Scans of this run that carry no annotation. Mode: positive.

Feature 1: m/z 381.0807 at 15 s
mz;intensity (%)
129.032;9.2
138.037;7.4
147.032;5.8
150.038;5.0
153.033;3.3
154.043;3.0
155.028;3.4
156.036;17.0
157.044;2.5
162.037;2.9
163.047;2.8
165.045;6.8
171.043;12.5
183.042;2.4
184.050;3.7
191.039;3.0
192.048;8.8
193.058;11.1
194.071;3.5
200.045;11.2
201.053;40.0
202.061;100.0
203.054;85.8
204.057;5.9
205.070;26.4
221.037;3.6
239.042;5.1
381.080;20.9

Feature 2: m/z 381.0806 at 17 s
mz;intensity (%)
120.027;3.3
129.033;4.2
138.036;4.3
141.031;3.3
147.032;3.3
150.038;7.2
155.032;3.9
156.037;14.8
157.035;2.6
162.037;5.0
163.049;2.5
165.040;7.0
171.043;9.3
183.043;2.9
185.064;2.2
191.039;5.8
192.048;11.4
193.057;10.1
194.072;5.5
200.045;13.3
201.053;41.0
202.060;89.9
203.053;100.0
204.056;4.7
205.069;31.1
223.067;4.8
239.045;5.7
381.081;29.6

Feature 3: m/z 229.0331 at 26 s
mz;intensity (%)
70.067;5.2
78.047;6.6
91.055;8.8
105.034;4.7
106.045;10.6
120.060;4.6
121.065;14.8
122.038;7.6
123.045;19.9
127.040;4.5
131.051;11.1
134.037;9.4
137.053;4.9
142.087;25.7
147.045;4.6
148.052;6.1
149.062;10.2
151.037;9.1
152.048;7.9
153.051;5.9
165.053;4.8
167.072;100.0
168.076;14.2
182.026;4.9

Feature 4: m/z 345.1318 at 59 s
mz;intensity (%)
132.045;19.4
134.059;8.0
136.076;6.4
151.060;10.7
194.066;6.7
232.109;9.5
242.094;5.3
257.105;5.1
259.121;22.2
277.131;6.4
284.115;37.9
302.126;26.2
303.129;10.4
327.120;28.2
345.132;100.0

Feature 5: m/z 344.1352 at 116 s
mz;intensity (%)
147.044;100.0
148.047;11.2
163.039;25.7
164.043;5.2
165.052;17.7

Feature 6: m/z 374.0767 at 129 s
mz;intensity (%)
107.051;1.2
117.036;3.1
124.991;1.5
135.045;12.5
136.049;1.1
145.029;9.3
146.032;1.2
147.044;1.1
163.040;100.0
164.043;9.3
169.024;1.0
171.001;1.1
185.013;1.4
189.010;1.8
203.027;1.2
213.008;1.5
215.054;2.4
231.022;2.1
237.005;1.5
249.030;1.0
255.022;3.4
257.033;1.0
267.037;1.5
273.030;5.7
291.042;1.2
359.070;1.6

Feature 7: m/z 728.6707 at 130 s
mz;intensity (%)
163.040;39.6
164.044;4.2
197.042;1.3
215.054;1.6
355.104;8.1
356.106;1.6
359.072;1.5
374.077;1.8
377.085;100.0
378.088;13.2
379.092;1.9

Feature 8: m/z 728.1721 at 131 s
mz;intensity (%)
163.040;42.7
164.044;4.6
185.024;1.3
215.056;2.9
355.104;9.2
356.104;1.6
359.074;1.8
374.075;2.5
377.085;100.0
378.088;12.5
379.091;1.4

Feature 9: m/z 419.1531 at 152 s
mz;intensity (%)
185.044;2.7
229.068;1.8
317.086;100.0
318.087;8.4
419.154;71.1

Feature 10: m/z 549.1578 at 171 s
mz;intensity (%)
185.040;5.5
387.106;100.0
388.113;28.2

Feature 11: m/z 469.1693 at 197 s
mz;intensity (%)
113.023;3.0
157.046;2.4
185.042;11.4
201.040;3.7
202.051;2.5
217.049;2.7
232.072;47.8
233.078;9.1
243.085;2.4
259.076;6.3
275.090;4.3
438.150;7.0
439.157;8.7
440.160;3.9
469.169;100.0

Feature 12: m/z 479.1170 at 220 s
mz;intensity (%)
147.045;100.0
148.046;13.8
149.054;3.2
169.027;5.4
171.029;90.1
172.030;5.2
187.039;3.5
265.085;6.5
317.067;11.0
331.081;6.3
332.083;4.6
349.088;51.6
350.094;12.2
365.053;5.5
447.090;4.0
479.116;70.8

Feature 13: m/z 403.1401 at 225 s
mz;intensity (%)
145.065;17.1
149.061;11.7
165.056;7.7
167.073;70.3
168.078;7.7
173.061;39.6
174.065;7.1
177.057;27.8
179.072;10.6
180.077;10.5
191.071;10.9
192.080;7.6
201.057;57.7
202.061;7.3
203.073;7.1
204.044;72.1
205.050;8.9
207.065;10.7
219.067;100.0
220.069;13.8
231.064;8.8
235.073;6.0
263.071;10.5
295.097;8.6
323.092;12.6
337.109;6.3
341.106;6.1
355.116;7.6

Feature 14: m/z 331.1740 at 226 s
mz;intensity (%)
86.099;8.2
137.059;16.5
149.061;5.0
177.058;7.1
181.049;14.8
199.184;4.6
241.082;6.2
331.174;100.0

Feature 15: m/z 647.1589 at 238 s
mz;intensity (%)
129.056;0.7
177.010;0.8
201.011;1.0
219.020;1.8
237.033;0.9
243.085;0.9
317.069;12.1
318.070;2.2
319.074;0.6
331.101;32.5
332.104;5.4
333.102;0.6
338.042;6.3
339.049;5.3
340.047;0.9
341.071;3.2
365.079;0.7
391.029;1.9
392.038;0.8
409.045;2.4
410.054;0.6
433.041;1.3
490.599;1.1
499.053;1.0
501.104;3.2
517.071;1.3
645.116;1.7
647.159;100.0

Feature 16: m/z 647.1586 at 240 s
mz;intensity (%)
167.073;2.0
317.064;2.8
331.102;32.7
332.103;4.9
338.043;5.8
339.050;8.0
409.057;2.1
647.158;100.0

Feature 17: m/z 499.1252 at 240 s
mz;intensity (%)
163.039;98.2
167.072;15.2
185.043;100.0
186.046;14.5
319.095;19.9
338.040;77.2
339.049;51.0
433.049;12.6

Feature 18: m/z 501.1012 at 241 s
mz;intensity (%)
137.061;15.4
161.064;4.4
163.039;17.6
163.083;3.8
175.077;10.7
185.043;28.9
187.072;3.8
251.110;5.4
279.103;6.2
311.131;6.1
338.042;42.1
339.050;38.2
391.032;5.2
409.049;6.5
501.101;100.0

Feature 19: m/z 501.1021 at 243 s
mz;intensity (%)
137.062;1.9
163.038;1.8
185.044;10.0
317.066;15.0
318.068;3.4
338.040;37.2
339.046;34.4
340.055;5.8
355.011;1.8
357.055;1.8
373.025;4.3
380.071;1.7
391.036;18.8
392.037;2.8
393.038;2.0
394.025;1.7
409.046;21.3
410.050;4.5
501.102;100.0

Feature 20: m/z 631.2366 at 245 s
mz;intensity (%)
137.060;5.4
177.060;5.3
181.051;34.4
181.086;5.7
182.053;9.9
183.066;6.6
209.082;100.0
210.086;10.9
301.072;5.9
301.104;5.1
303.127;14.8
325.107;6.5
343.081;4.5
373.130;9.2
387.149;11.0
629.220;5.0

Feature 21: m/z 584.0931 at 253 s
mz;intensity (%)
161.063;3.8
167.035;4.5
185.041;5.2
227.052;12.6
271.043;43.8
317.068;100.0
318.072;14.6
338.041;68.9
339.050;73.6
340.048;12.0
355.015;5.3
357.061;4.0
373.027;7.9
391.034;29.1
392.043;4.9
409.045;35.6
410.047;4.5
433.048;4.3
501.100;29.3
502.111;7.3
517.059;13.3
535.079;7.8
543.112;82.5
544.102;7.3
558.020;5.3
581.193;3.5

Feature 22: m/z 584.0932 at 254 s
mz;intensity (%)
137.060;7.1
153.056;8.3
161.062;12.9
167.033;7.3
167.073;7.7
227.054;10.8
271.043;47.5
317.068;48.1
318.079;6.3
338.039;87.2
339.047;100.0
340.052;8.4
391.035;17.2
409.048;22.6
501.102;25.9
517.065;7.2
543.111;69.8
544.117;18.8
558.016;8.4
581.204;7.3

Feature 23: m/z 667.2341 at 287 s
mz;intensity (%)
440.145;7.8
441.150;4.1
477.989;1.7
540.005;6.2
621.923;2.4
622.030;100.0
623.033;18.2
624.032;1.9
667.233;35.9

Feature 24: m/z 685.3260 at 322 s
mz;intensity (%)
146.062;16.3
147.045;100.0
148.048;10.9
218.124;15.0
246.115;22.9
259.144;25.9
275.139;8.9
295.163;5.6
321.145;5.5
440.221;6.9
622.021;8.9

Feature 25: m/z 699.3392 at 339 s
mz;intensity (%)
119.048;4.7
146.061;23.8
147.045;100.0
148.046;7.1
203.053;4.6
231.154;11.2
232.137;12.4
259.145;16.3
260.128;23.6
261.132;3.9
275.138;5.2
282.114;5.6
299.141;4.4
440.224;6.3
644.012;4.7

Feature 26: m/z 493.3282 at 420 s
mz;intensity (%)
86.096;4.7
104.108;15.5
125.000;4.4
184.074;100.0
313.272;3.6
478.331;3.9
493.330;37.5

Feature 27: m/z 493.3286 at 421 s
mz;intensity (%)
86.100;3.2
104.108;26.3
125.002;4.8
184.074;100.0
203.056;3.3
258.111;4.5
313.270;5.6
478.327;7.3
493.329;11.6

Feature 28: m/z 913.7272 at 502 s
mz;intensity (%)
109.103;2.7
135.116;3.6
163.149;7.8
177.168;4.0
189.164;7.5
191.181;61.2
192.184;13.5
203.181;27.8
204.185;6.5
205.196;11.2
207.176;6.3
217.196;5.1
231.211;5.9
235.169;4.1
247.170;7.0
249.186;33.6
250.192;6.5
263.204;2.9
275.204;4.3
393.351;10.7
411.363;95.7
412.366;31.1
413.373;6.0
439.358;100.0
440.362;30.1
441.364;6.2
457.369;14.8
458.382;3.5

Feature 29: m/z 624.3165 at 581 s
mz;intensity (%)
393.972;1.6
413.978;1.2
415.974;1.3
455.988;1.7
461.233;1.1
475.995;2.4
477.989;3.8
540.006;9.8
541.008;1.3
558.017;3.6
561.287;10.3
562.291;4.1
593.277;1.4
621.307;47.2
622.028;100.0
622.311;22.0

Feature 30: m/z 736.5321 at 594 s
mz;intensity (%)
482.312;0.7
736.533;100.0

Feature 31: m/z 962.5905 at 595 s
mz;intensity (%)
337.270;1.3
681.344;5.1
682.346;1.2
683.359;5.1
736.527;4.4
737.536;2.5
799.532;1.7
903.751;1.1
962.588;100.0

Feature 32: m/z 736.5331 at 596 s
mz;intensity (%)
482.312;0.6
736.534;100.0

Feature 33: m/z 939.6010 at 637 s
mz;intensity (%)
314.281;1.9
337.271;2.1
576.507;1.7
599.502;2.0
601.519;1.5
659.372;2.0
683.365;4.3
684.368;2.4
769.481;2.1
877.732;2.1
878.724;2.3
939.602;100.0

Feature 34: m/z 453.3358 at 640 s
mz;intensity (%)
187.038;100.0
188.042;11.2
193.091;5.3
203.050;4.8
453.334;14.6

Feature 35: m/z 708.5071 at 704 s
mz;intensity (%)
439.205;9.0
440.211;3.4
495.266;58.3
496.268;18.7
497.273;3.2
551.330;77.6
552.333;38.5
553.340;8.7
607.393;100.0
608.395;39.0
609.407;9.8
663.454;80.4
664.329;1.8
664.456;41.0
665.463;12.4
666.471;2.1
705.470;1.8

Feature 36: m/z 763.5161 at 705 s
mz;intensity (%)
101.072;100.0
120.967;8.6
164.010;9.9
439.222;3.3
575.512;4.0
599.495;5.9
600.499;3.8
621.486;10.7
622.478;4.1
719.454;5.2
720.481;4.4
763.511;3.4

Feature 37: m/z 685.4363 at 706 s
mz;intensity (%)
683.522;0.6
685.436;100.0

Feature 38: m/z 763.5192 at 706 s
mz;intensity (%)
101.048;5.1
101.072;100.0
102.079;4.4
164.010;9.4
621.492;9.3
635.461;4.5
719.461;6.6

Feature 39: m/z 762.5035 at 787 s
mz;intensity (%)
120.968;32.6
158.965;3.4
164.010;97.0
165.011;5.0
182.021;7.1
184.075;9.2
216.924;9.3
226.953;24.5
263.239;5.3
352.900;10.1
420.885;3.9
426.239;3.5
439.227;13.4
440.222;3.2
457.232;6.8
599.505;55.3
600.505;16.0
601.501;7.8
621.486;83.7
622.489;46.0
623.495;7.6
639.503;6.0
719.462;58.2
720.463;25.9
721.461;6.1
759.480;6.6
760.477;3.3
762.505;100.0

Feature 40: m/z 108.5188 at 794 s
mz;intensity (%)
57.938;100.0
87.005;32.2
90.949;44.6
97.010;69.8
99.950;87.6
101.949;69.0
106.017;65.1

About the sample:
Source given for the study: food metagenome
Acquired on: maXis
Preparation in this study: Food samples extracted and analysed by untargeted LC-MS/MS on a Bruker maXis qTOF; injection volume and dilution vary between runs.
Sample: material: Pear_raw
Data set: Qemistree Food data set with inputs
Repository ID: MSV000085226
